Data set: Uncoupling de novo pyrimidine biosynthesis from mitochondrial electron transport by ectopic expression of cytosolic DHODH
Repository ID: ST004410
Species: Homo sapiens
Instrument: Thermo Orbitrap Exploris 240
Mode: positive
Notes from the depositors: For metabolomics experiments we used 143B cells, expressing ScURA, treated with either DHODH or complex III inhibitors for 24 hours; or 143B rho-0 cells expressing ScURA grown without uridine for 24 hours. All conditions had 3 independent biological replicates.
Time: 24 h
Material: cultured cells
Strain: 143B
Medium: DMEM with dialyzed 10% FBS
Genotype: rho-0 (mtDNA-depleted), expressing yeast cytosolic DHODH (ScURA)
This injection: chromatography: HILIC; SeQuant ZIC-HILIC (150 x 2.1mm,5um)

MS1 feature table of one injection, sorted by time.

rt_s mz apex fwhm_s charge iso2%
257 213.095 9.3e4 8 - -
258 212.088 9.2e4 25 - -
258 312.200 8.7e4 34 - -
258 154.086 6.4e4 21 - -
259 98.071 2.2e5 5 - -
259 85.076 1.8e5 4 - -
260 130.159 1.2e6 16 - -
260 189.123 3.3e5 29 - -
260 267.109 1.4e5 20 - -
261 141.066 1.1e5 21 - -
262 189.087 8.6e5 24 - -
262 311.197 5.1e5 34 - -
262 211.069 3.1e5 25 - -
262 209.092 2.6e5 7 - -
262 211.105 2.3e5 21 - -
262 212.101 8.9e4 29 - -
264 172.060 1.5e5 21 - -
264 131.163 1.2e5 20 - -
265 118.086 9.0e5 9 - -
265 192.024 1.3e5 20 - -
266 195.123 5.2e5 19 - -
266 190.090 8.9e4 19 - -
266 250.129 6.8e4 22 - -
267 209.092 3.0e5 17 - -
267 184.064 1.1e5 14 - -
267 310.176 9.0e4 61 - -
267 165.087 8.0e4 14 - -
267 734.568 7.9e4 37 - -
268 150.058 1.1e6 9 - -
268 514.312 9.8e4 46 - -
268 132.082 8.9e4 6 - -
268 221.113 8.1e4 45 - -
269 103.087 1.2e6 6 - -
269 118.086 1.2e6 7 1 -
269 101.071 3.2e5 5 - -
269 112.087 2.5e5 4 - -
270 784.586 1.4e5 54 - -
270 425.301 1.2e5 39 - -
270 192.065 1.2e5 17 - -
270 382.058 9.5e4 13 - -
